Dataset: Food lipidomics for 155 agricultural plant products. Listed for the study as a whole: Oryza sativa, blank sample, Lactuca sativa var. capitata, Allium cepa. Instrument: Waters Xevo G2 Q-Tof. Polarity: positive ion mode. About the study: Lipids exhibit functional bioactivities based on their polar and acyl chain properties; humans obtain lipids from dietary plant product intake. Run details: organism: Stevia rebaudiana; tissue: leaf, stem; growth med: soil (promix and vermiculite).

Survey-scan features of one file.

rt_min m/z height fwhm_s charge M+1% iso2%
6.63 884.710 1.6e3 9 1 38 -
6.63 536.430 1.3e3 8 - - -
6.63 780.538 8.0e2 4 - - -
6.63 397.383 7.2e2 4 - - -
6.63 581.468 5.6e2 5 - - -
6.63 842.574 4.1e2 3 - - -
6.63 1466.010 3.5e2 3 - - -
6.63 712.487 1.4e3 63 - - -
6.63 567.442 9.4e2 5 - - -
6.63 874.648 7.1e2 5 - - -
6.63 880.618 5.8e2 6 - - -
6.63 824.673 5.6e2 7 - - -
6.63 886.659 5.2e2 8 - - -
6.63 1445.960 5.1e2 5 - - -
6.63 397.378 4.8e2 4 - - -
6.63 788.616 3.6e2 10 - - -
6.64 1464.971 9.7e2 6 - - -
6.64 881.637 6.8e2 3 - - -
6.64 338.345 4.8e2 2 - - -
6.64 413.794 4.6e2 2 - - -
6.64 1038.847 3.7e2 3 - - -
6.64 758.577 1.7e3 2 - - -
6.64 865.677 9.7e2 2 - - -
6.64 170.123 7.2e2 3 - - -
6.64 784.663 5.5e2 4 - - -
6.64 845.597 4.1e2 1 - - -
6.64 125.108 3.7e2 5 - - -
6.64 1447.947 3.5e2 6 - - -
6.65 740.697 1.8e3 4 - - -
6.65 873.627 1.2e3 7 - - -
6.66 1461.934 5.6e2 3 - - -
6.66 845.694 5.4e2 3 - - -
6.66 874.739 4.1e2 5 - - -
6.66 673.485 3.9e2 6 - - -
6.66 883.528 3.9e2 4 - - -
6.66 1465.982 3.4e2 8 - - -
6.66 1445.936 6.1e2 4 - - -
6.66 870.620 5.5e2 3 - - -
6.66 708.684 4.5e2 4 1 52 -
6.67 691.514 1.1e3 6 - - -
6.67 760.671 5.3e2 3 1 64 -
6.68 929.595 5.8e2 3 - - -
6.68 582.457 4.4e2 2 - - -
6.68 207.158 4.4e2 2 - - -
6.68 889.537 4.1e2 4 - - -
6.68 888.724 3.9e2 2 - - -
6.69 783.563 7.5e2 6 - - -
6.69 929.614 7.1e2 4 - - -
6.69 698.643 7.0e2 6 1 55 -
6.69 429.371 6.1e2 7 - - -
6.69 595.601 4.1e2 5 - - -
6.69 171.152 3.1e2 2 - - -
6.69 844.600 9.0e2 2 - - -
6.69 1031.776 8.6e2 3 - - -
6.69 884.703 8.4e2 5 - - -
6.69 715.515 7.0e2 4 - - -
6.69 1032.742 5.1e2 4 - - -
6.69 1029.803 4.3e2 3 - - -
6.69 118.086 3.7e2 7 - - -
6.69 425.368 3.6e2 2 - - -
6.69 111.092 3.5e2 4 - - -
6.69 741.683 3.5e2 4 - - -
6.69 792.545 3.2e2 4 - - -
6.70 886.742 1.8e3 4 1 49 28
6.70 782.543 1.2e3 1 - - -
6.70 147.932 1.0e3 20 - - -
6.70 690.523 6.1e2 3 - - -
6.70 190.958 1.1e3 3 - - -
6.70 688.486 7.3e2 5 - - -
6.70 786.602 4.6e2 5 - - -
6.70 551.414 4.5e2 4 - - -
6.70 886.623 4.0e2 3 - - -
6.70 593.460 3.6e2 3 - - -
6.70 825.665 3.2e2 2 - - -
6.70 873.650 7.8e2 3 - - -
6.70 784.556 7.2e2 5 - - -
6.70 856.672 6.4e2 2 - - -
6.70 1446.943 6.0e2 1 - - -
6.70 780.549 5.7e2 3 - - -
6.70 1032.785 5.6e2 4 - - -
6.70 695.462 5.4e2 7 - - -
6.70 407.366 4.2e2 2 - - -
6.70 338.344 4.1e2 2 - - -
6.70 169.131 3.9e2 2 - - -
6.70 670.612 3.8e2 2 - - -
6.70 947.804 3.6e2 1 - - -
6.70 573.512 3.4e2 2 - - -
6.71 873.705 1.5e3 13 - - -
6.71 535.495 6.8e2 2 - - -
6.71 948.762 4.9e2 6 - - -
6.71 170.129 8.7e2 4 - - -
6.71 167.035 6.4e2 2 - - -
6.71 627.571 5.6e2 7 - - -
6.71 595.478 4.2e2 5 - - -
6.71 519.472 4.1e2 1 - - -
6.71 928.777 4.0e2 3 - - -
6.71 761.579 3.6e2 2 - - -
6.72 749.633 8.0e2 3 - - -
6.72 890.039 3.7e2 2 - - -
6.72 852.625 3.4e2 2 - - -
6.72 784.590 8.7e2 1 - - -
6.72 547.514 6.9e2 2 - - -
6.72 622.608 4.9e2 3 - - -
6.72 169.135 4.7e2 1 - - -
6.72 908.009 4.4e2 2 - - -
6.72 784.539 4.0e2 3 - - -
6.72 573.529 3.7e2 2 - - -
6.72 892.558 3.1e2 2 - - -
6.73 567.442 4.8e2 3 - - -
6.73 785.562 3.4e2 2 1 52 -
6.73 1024.797 3.4e2 3 - - -
6.73 279.159 3.2e2 2 - - -
6.73 872.720 1.7e3 5 - - -
6.73 720.644 8.5e2 4 1 61 -
6.73 1031.784 7.8e2 4 - - -
6.73 536.438 6.7e2 2 - - -
6.73 713.487 6.2e2 4 - - -
6.73 874.660 6.0e2 2 - - -
6.73 874.565 3.9e2 3 - - -
6.73 171.150 3.6e2 2 - - -
6.74 870.693 1.6e3 8 - - -
6.74 850.620 1.5e3 4 1 56 -
6.74 696.627 1.2e3 4 - - -
6.74 593.468 7.4e2 5 - - -
6.74 909.516 7.3e2 4 - - -
6.74 757.558 4.3e2 3 - - -
6.74 279.152 3.9e2 3 - - -
6.74 910.032 3.4e2 2 - - -
6.74 149.024 8.4e2 5 - - -
6.74 781.557 4.7e2 3 - - -
6.74 740.705 3.8e2 1 - - -
6.74 118.088 3.7e2 5 - - -
6.74 199.169 3.7e2 5 - - -
6.74 906.532 3.5e2 4 - - -
6.74 1059.824 9.1e2 2 - - -
6.74 715.503 6.0e2 4 - - -
6.74 697.473 4.0e2 1 - - -
6.74 681.609 3.3e2 2 - - -
6.74 425.370 3.2e2 2 - - -
6.75 1463.977 1.7e3 4 - - -
6.75 1058.781 7.4e2 5 - - -
6.75 898.699 7.4e2 2 - - -
6.75 756.542 7.0e2 5 - - -
6.75 149.019 5.3e2 3 - - -
6.75 691.482 3.2e2 2 - - -
6.75 535.504 1.2e3 5 - - -
6.75 697.638 7.0e2 1 - - -
6.75 898.721 6.4e2 2 - - -
6.75 750.616 5.5e2 3 - - -
6.75 844.613 5.5e2 2 1 50 -
6.75 1445.926 5.0e2 3 - - -
6.75 885.535 4.7e2 2 - - -
6.75 909.021 4.6e2 4 - - -
6.75 169.132 4.4e2 7 - - -
6.75 751.639 3.2e2 3 - - -
6.76 907.517 1.6e3 2 - - -
6.76 908.514 1.6e3 3 - - -
6.76 552.435 1.5e3 6 - - -
6.76 761.584 1.3e3 2 - - -
6.76 782.575 1.1e3 8 - - -
6.76 786.606 1.1e3 2 - - -
6.76 429.370 7.4e2 1 - - -
6.76 338.339 5.0e2 2 - - -
6.76 738.713 5.0e2 1 - - -
6.76 392.290 4.5e2 3 - - -
6.76 915.530 3.4e2 2 - - -
6.77 906.035 4.5e2 3 - - -
6.77 594.463 3.3e2 2 - - -
6.77 851.615 4.1e2 4 - - -
6.78 596.587 5.2e2 4 - - -
6.78 207.158 3.8e2 2 - - -
6.78 884.716 5.7e2 4 1 67 -
6.78 279.160 3.6e2 3 - - -
6.78 908.001 3.4e2 1 - - -
6.79 391.283 1.4e3 7 - - -
6.79 760.572 1.0e3 3 - - -
6.79 552.429 9.2e2 9 - - -
6.79 1465.960 5.4e2 2 - - -
6.79 653.515 4.4e2 2 - - -
6.79 1468.903 3.5e2 3 - - -
6.79 892.538 1.5e3 1 - - -
6.79 895.545 8.8e2 6 - - -
6.79 170.129 7.6e2 7 - - -
6.79 437.473 7.3e2 2 - - -
6.79 139.122 5.4e2 3 - - -
6.79 167.026 4.8e2 3 - - -
6.79 858.525 4.7e2 2 - - -
6.79 710.655 3.2e2 3 - - -
6.79 874.713 4.9e2 4 - - -
6.79 673.489 3.6e2 3 - - -
6.79 858.546 3.2e2 3 - - -
6.80 708.654 7.5e2 5 - - -
6.80 855.519 7.3e2 3 - - -
6.80 691.503 6.7e2 6 - - -
6.80 907.521 6.4e2 2 - - -
6.80 782.558 6.3e2 2 - - -
6.80 873.656 4.9e2 2 - - -
6.80 1467.960 4.7e2 3 - - -
6.80 874.656 4.4e2 3 - - -
6.80 874.573 3.5e2 2 - - -
6.80 553.432 1.5e3 5 - - -
6.80 581.469 6.7e2 5 - - -
6.80 1445.924 5.0e2 2 - - -
6.80 576.499 4.5e2 1 - - -
6.80 597.485 3.4e2 2 - - -
6.80 1461.944 3.4e2 2 - - -
6.81 700.645 1.2e3 3 - - -
6.81 595.479 6.2e2 1 - - -
6.81 873.728 4.5e2 3 - - -
6.81 697.480 4.2e2 2 - - -
6.81 171.147 3.2e2 4 - - -
6.81 858.678 9.9e2 5 - - -
6.81 700.662 8.7e2 2 - - -
6.81 580.457 8.4e2 2 - - -
6.81 190.957 7.1e2 5 - - -
6.81 688.495 6.0e2 2 - - -
6.81 713.464 4.1e2 4 - - -
6.81 786.613 3.7e2 2 - - -
6.82 561.518 1.3e3 2 - - -
6.82 898.723 1.1e3 11 1 43 -
6.82 857.511 9.5e2 5 - - -
6.82 1447.977 5.6e2 4 - - -
6.82 708.638 5.4e2 3 - - -
6.82 856.506 5.2e2 4 - - -
6.82 808.554 3.1e2 2 - - -
6.82 898.694 9.1e2 2 - - -
6.82 760.582 6.5e2 7 - - -
6.82 713.499 6.3e2 5 - - -
6.82 167.033 5.9e2 5 - - -
6.83 1057.778 9.5e2 6 - - -
6.83 1467.006 6.6e2 3 - - -
6.83 593.458 4.2e2 2 - - -
6.83 338.343 3.5e2 9 - - -
6.83 536.500 3.2e2 4 - - -
6.83 690.509 1.4e3 3 1 42 -
6.83 873.587 1.3e3 3 - - -
6.83 715.512 6.8e2 7 - - -
6.83 716.500 6.5e2 4 - - -
6.83 575.504 5.2e2 5 - - -
6.83 766.637 4.7e2 2 1 48 -
6.83 887.726 4.4e2 2 - - -
6.83 391.282 1.6e3 10 - - -
6.83 561.525 1.3e3 2 - - -
6.83 1466.983 1.1e3 5 - - -
6.83 759.573 7.5e2 3 - - -
6.83 596.491 6.4e2 2 - - -
6.83 695.467 6.0e2 2 - - -
6.83 599.501 5.6e2 5 - - -
6.83 874.643 5.6e2 2 - - -
6.83 750.599 4.6e2 2 - - -
6.83 581.480 4.2e2 4 - - -
6.84 437.476 1.0e3 2 - - -
6.84 1448.979 6.3e2 1 - - -
6.84 859.706 4.3e2 6 - - -
6.84 1470.880 3.8e2 3 - - -
6.84 1469.937 3.1e2 6 - - -
6.85 740.714 1.4e3 5 - - -
6.85 1078.852 9.8e2 5 1 87 -
6.85 900.527 5.2e2 3 - - -
6.86 901.027 1.6e3 4 2 81 -
6.86 766.658 4.0e2 7 - - -
6.86 902.508 4.0e2 3 - - -
6.87 558.518 1.0e3 6 - - -
6.87 950.292 1.0e3 3 - - -
6.87 784.539 6.5e2 7 - - -
6.87 427.375 4.6e2 4 - - -
6.88 922.679 1.7e3 6 1 62 -
6.88 149.932 9.6e2 18 - - -
6.88 758.583 8.9e2 5 - - -
6.88 949.262 8.2e2 5 - - -
6.88 871.702 4.7e2 6 - - -
6.88 886.591 3.7e2 6 - - -
6.90 595.485 1.0e3 6 - - -
6.90 972.520 8.1e2 6 - - -
6.90 485.764 6.2e2 4 2 64 -
6.90 487.267 4.4e2 4 - - -
6.90 894.502 4.1e2 6 - - -
6.90 573.489 3.6e2 5 - - -
6.90 1449.985 3.4e2 5 - - -
6.93 716.526 7.8e2 6 - - -
6.93 1467.993 5.5e2 6 - - -
6.93 970.538 4.7e2 5 - - -
6.93 782.593 4.5e2 7 - - -
6.93 602.577 3.7e2 5 - - -
6.94 1467.971 6.4e2 5 - - -
6.94 892.514 6.1e2 7 - - -
6.94 591.609 4.4e2 4 - - -
6.95 713.499 6.1e2 1 - - -
6.95 885.551 5.2e2 6 - - -
6.95 924.788 3.8e2 2 - - -
6.95 781.553 3.2e2 5 - - -
6.95 1447.959 7.5e2 8 - - -
6.95 874.591 4.5e2 2 - - -
6.95 129.104 4.0e2 7 - - -
6.95 1466.979 1.0e3 3 - - -
6.95 1447.982 8.1e2 1 - - -
6.95 673.482 5.0e2 11 - - -
6.95 169.135 4.7e2 10 - - -
6.95 874.746 3.9e2 1 - - -
6.95 780.537 3.6e2 3 - - -
6.96 149.024 9.7e2 8 - - -
6.96 761.591 4.8e2 9 - - -
6.96 885.707 4.5e2 2 - - -
6.96 169.130 3.3e2 3 - - -
6.96 1010.881 3.2e2 3 - - -
6.96 519.511 1.7e3 4 - - -
6.96 1448.960 8.8e2 3 - - -
6.96 1462.974 8.4e2 8 - - -
6.96 749.608 5.8e2 3 - - -
6.96 689.501 3.1e2 4 - - -
6.97 759.576 6.8e2 3 - - -
6.97 716.525 6.1e2 2 - - -
6.97 756.570 3.4e2 3 - - -
6.97 188.959 9.5e2 12 - - -
6.97 846.292 6.8e2 4 - - -
6.97 780.557 4.3e2 8 - - -
6.97 809.781 4.1e2 2 - - -
6.97 429.376 3.3e2 3 - - -
6.98 873.574 1.1e3 8 - - -
6.98 627.571 1.1e3 5 1 39 -
6.98 884.710 1.0e3 2 - - -
6.98 908.536 5.8e2 2 - - -
6.98 594.466 5.4e2 3 - - -
6.98 847.283 4.6e2 6 - - -
6.98 893.539 1.3e3 6 - - -
6.98 747.604 7.7e2 2 - - -
6.98 1448.984 6.6e2 6 - - -
6.98 756.537 6.1e2 3 - - -
6.98 848.301 5.7e2 3 1 74 -
6.98 895.555 5.6e2 4 - - -
6.98 826.778 4.7e2 4 1 83 -
6.99 520.517 1.0e3 4 - - -
6.99 873.626 8.8e2 4 - - -
6.99 118.087 4.2e2 4 - - -
6.99 873.718 3.7e2 2 - - -
6.99 696.473 3.7e2 2 - - -
6.99 898.740 8.5e2 2 - - -
6.99 552.432 6.9e2 2 - - -
6.99 873.655 6.6e2 3 - - -
6.99 1011.871 3.6e2 2 - - -
6.99 714.509 1.8e3 2 - - -
6.99 170.130 9.2e2 5 - - -
6.99 554.450 6.2e2 2 - - -
6.99 149.027 4.8e2 9 - - -
6.99 844.595 4.5e2 3 - - -
6.99 810.762 3.8e2 3 - - -
7.00 581.474 1.2e3 4 - - -
7.00 876.696 3.5e2 2 - - -
7.00 111.091 3.4e2 9 - - -
7.00 872.606 1.3e3 3 - - -
7.00 338.337 7.0e2 5 - - -
7.00 1462.939 6.6e2 2 - - -
7.00 896.529 4.1e2 6 - - -
7.00 816.603 4.1e2 3 - - -
7.00 429.369 3.8e2 2 - - -
7.01 768.674 1.5e3 1 - - -
7.01 758.564 1.4e3 9 - - -
7.01 884.705 7.3e2 10 1 74 -
7.01 908.522 4.7e2 4 - - -
7.01 147.924 3.8e2 5 - - -
7.01 114.094 3.6e2 1 - - -
7.02 870.685 5.8e2 2 1 43 -
7.03 1462.997 9.3e2 5 - - -
7.03 575.501 6.9e2 7 - - -
7.03 941.649 4.7e2 6 - - -
7.03 169.128 4.4e2 5 - - -
7.03 697.470 4.2e2 15 - - -
7.04 792.606 5.6e2 3 - - -
7.04 710.482 5.6e2 2 - - -
7.04 713.660 5.5e2 4 - - -
7.04 1448.968 5.0e2 5 - - -
7.04 409.374 4.0e2 3 - - -
7.04 392.295 3.8e2 4 - - -
7.04 809.710 3.4e2 4 - - -
7.05 688.492 1.1e3 7 - - -
7.05 537.439 1.0e3 7 - - -
7.05 747.598 9.7e2 7 - - -
7.05 941.632 6.8e2 6 - - -
7.05 190.959 6.8e2 19 - - -
7.05 892.563 4.5e2 7 - - -
7.05 891.544 3.7e2 7 - - -
7.05 907.528 3.6e2 5 - - -
7.05 747.613 1.3e3 5 - - -
7.05 691.504 8.5e2 19 - - -
7.05 279.162 3.4e2 5 - - -
7.06 1470.962 6.0e2 5 - - -
7.08 695.471 1.0e3 5 - - -
7.08 782.572 6.5e2 13 1 64 -
7.08 888.758 4.8e2 8 - - -
7.08 1449.980 4.8e2 3 - - -
7.09 595.489 1.2e3 4 - - -
7.09 873.639 7.8e2 7 - - -
7.09 1055.850 7.8e2 6 - - -
7.09 868.674 4.3e2 3 - - -
7.09 237.114 4.0e2 8 - - -
7.09 827.655 3.4e2 3 - - -
7.09 205.195 3.3e2 4 - - -
7.09 597.484 3.2e2 7 - - -
7.10 695.458 6.6e2 10 - - -
7.10 909.535 3.9e2 9 - - -
